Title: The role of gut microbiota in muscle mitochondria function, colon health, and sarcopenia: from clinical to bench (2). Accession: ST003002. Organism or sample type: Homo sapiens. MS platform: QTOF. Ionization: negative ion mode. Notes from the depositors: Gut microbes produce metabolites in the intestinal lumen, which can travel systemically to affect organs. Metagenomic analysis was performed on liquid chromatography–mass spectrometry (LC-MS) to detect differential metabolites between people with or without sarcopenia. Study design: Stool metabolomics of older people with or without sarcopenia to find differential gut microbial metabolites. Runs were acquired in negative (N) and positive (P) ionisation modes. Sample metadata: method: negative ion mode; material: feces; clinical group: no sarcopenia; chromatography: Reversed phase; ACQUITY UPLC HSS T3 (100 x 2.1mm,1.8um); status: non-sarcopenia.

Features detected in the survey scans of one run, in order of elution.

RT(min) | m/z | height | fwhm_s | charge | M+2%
2.29 | 363.941 | 2.5e2 | 3 | - | -
2.29 | 154.014 | 5.8e2 | 5 | - | -
2.29 | 130.944 | 3.7e2 | 4 | - | -
2.29 | 232.975 | 3.1e2 | 7 | - | -
2.29 | 468.126 | 3.0e2 | 3 | - | -
2.30 | 221.057 | 5.8e2 | 4 | - | -
2.30 | 319.169 | 4.1e2 | 2 | - | -
2.30 | 1036.993 | 2.7e2 | 5 | - | -
2.31 | 158.082 | 8.5e2 | 5 | - | -
2.31 | 545.126 | 7.2e2 | 2 | - | -
2.31 | 202.108 | 2.6e2 | 2 | - | -
2.32 | 254.067 | 1.6e3 | 4 | - | -
2.32 | 124.041 | 5.2e2 | 3 | - | -
2.32 | 158.847 | 2.8e2 | 7 | - | -
2.33 | 983.990 | 2.6e2 | 9 | - | -
2.34 | 134.025 | 1.3e3 | 3 | - | -
2.34 | 243.898 | 5.1e2 | 6 | - | -
2.34 | 551.244 | 4.9e2 | 4 | - | -
2.34 | 241.028 | 4.6e2 | 2 | - | -
2.34 | 211.047 | 3.8e2 | 2 | - | -
2.34 | 406.135 | 1.5e3 | 4 | - | -
2.34 | 453.198 | 8.9e2 | 5 | - | -
2.34 | 433.193 | 4.0e2 | 2 | - | -
2.34 | 173.082 | 3.4e2 | 2 | - | -
2.35 | 253.119 | 7.0e2 | 3 | - | -
2.35 | 393.154 | 4.6e2 | 2 | - | -
2.35 | 233.103 | 4.5e2 | 4 | - | -
2.36 | 273.055 | 7.3e2 | 3 | - | -
2.36 | 228.087 | 7.0e2 | 3 | - | -
2.36 | 201.025 | 2.7e2 | 4 | - | -
2.37 | 380.145 | 1.7e3 | 3 | 1 | -
2.37 | 216.124 | 9.3e2 | 3 | - | -
2.38 | 243.894 | 4.4e2 | 5 | - | -
2.39 | 129.056 | 7.6e2 | 22 | - | -
2.39 | 259.130 | 5.2e2 | 2 | - | -
2.39 | 207.109 | 3.2e2 | 2 | - | -
2.39 | 203.887 | 2.9e2 | 4 | - | -
2.39 | 203.083 | 1.4e3 | 3 | - | -
2.39 | 189.858 | 4.2e2 | 87 | - | -
2.39 | 243.097 | 3.7e2 | 3 | - | -
2.40 | 117.055 | 3.6e2 | 3 | - | -
2.41 | 229.155 | 1.4e3 | 4 | - | -
2.41 | 167.033 | 7.8e2 | 3 | - | -
2.41 | 245.993 | 3.7e2 | 2 | - | -
2.42 | 305.891 | 1.8e3 | 3 | - | -
2.42 | 307.889 | 1.6e3 | 3 | - | -
2.42 | 271.912 | 1.1e3 | 3 | - | -
2.42 | 81.035 | 1.0e3 | 3 | - | -
2.42 | 309.886 | 5.0e2 | 2 | - | -
2.43 | 490.214 | 9.3e2 | 4 | - | -
2.43 | 85.066 | 4.9e2 | 5 | - | -
2.43 | 255.936 | 4.8e2 | 8 | - | -
2.43 | 213.075 | 3.2e2 | 2 | - | -
2.43 | 181.992 | 9.8e2 | 5 | - | -
2.43 | 258.145 | 5.2e2 | 3 | - | -
2.44 | 187.061 | 1.5e3 | 3 | - | -
2.44 | 200.030 | 1.1e3 | 3 | - | -
2.45 | 189.077 | 1.1e3 | 3 | - | -
2.45 | 155.072 | 5.8e2 | 2 | - | -
2.46 | 514.891 | 3.2e2 | 4 | - | -
2.46 | 955.967 | 2.8e2 | 5 | - | -
2.47 | 605.276 | 9.7e2 | 3 | - | -
2.47 | 287.197 | 3.6e2 | 2 | - | -
2.47 | 141.017 | 3.4e2 | 20 | - | -
2.47 | 210.900 | 3.2e2 | 2 | - | -
2.47 | 220.847 | 3.1e2 | 6 | - | -
2.48 | 158.082 | 1.1e3 | 4 | - | -
2.48 | 218.011 | 5.1e2 | 5 | - | -
2.48 | 232.975 | 3.2e2 | 5 | - | -
2.48 | 214.880 | 2.6e2 | 3 | - | -
2.49 | 373.171 | 4.4e2 | 2 | - | -
2.49 | 59.015 | 3.8e2 | 13 | - | -
2.49 | 173.081 | 3.5e2 | 9 | - | -
2.50 | 99.046 | 7.4e2 | 4 | - | -
2.50 | 181.051 | 3.9e2 | 3 | - | -
2.50 | 195.933 | 3.2e2 | 14 | - | -
2.50 | 124.891 | 3.2e2 | 5 | - | -
2.51 | 294.145 | 1.2e3 | 3 | - | -
2.51 | 174.021 | 6.5e2 | 10 | - | -
2.52 | 293.150 | 5.3e2 | 2 | - | -
2.52 | 339.084 | 3.0e2 | 4 | - | -
2.53 | 258.052 | 1.2e3 | 3 | - | -
2.53 | 127.040 | 1.0e3 | 3 | - | -
2.53 | 167.033 | 8.1e2 | 3 | - | -
2.53 | 296.114 | 8.0e2 | 7 | - | -
2.53 | 264.999 | 5.2e2 | 2 | - | -
2.53 | 188.036 | 1.9e3 | 5 | - | -
2.53 | 325.188 | 1.8e3 | 4 | - | -
2.53 | 271.913 | 1.7e3 | 3 | - | -
2.53 | 83.051 | 1.4e3 | 3 | - | -
2.53 | 172.098 | 1.3e3 | 3 | - | -
2.53 | 309.886 | 6.3e2 | 3 | - | -
2.53 | 245.993 | 5.6e2 | 3 | - | -
2.53 | 981.016 | 4.2e2 | 36 | - | -
2.53 | 255.232 | 2.6e2 | 2 | - | -
2.54 | 230.028 | 5.7e2 | 2 | - | -
2.54 | 983.992 | 2.7e2 | 4 | - | -
2.56 | 190.054 | 1.1e3 | 3 | - | -
2.56 | 453.198 | 9.1e2 | 5 | 1 | -
2.56 | 321.112 | 5.6e2 | 3 | - | -
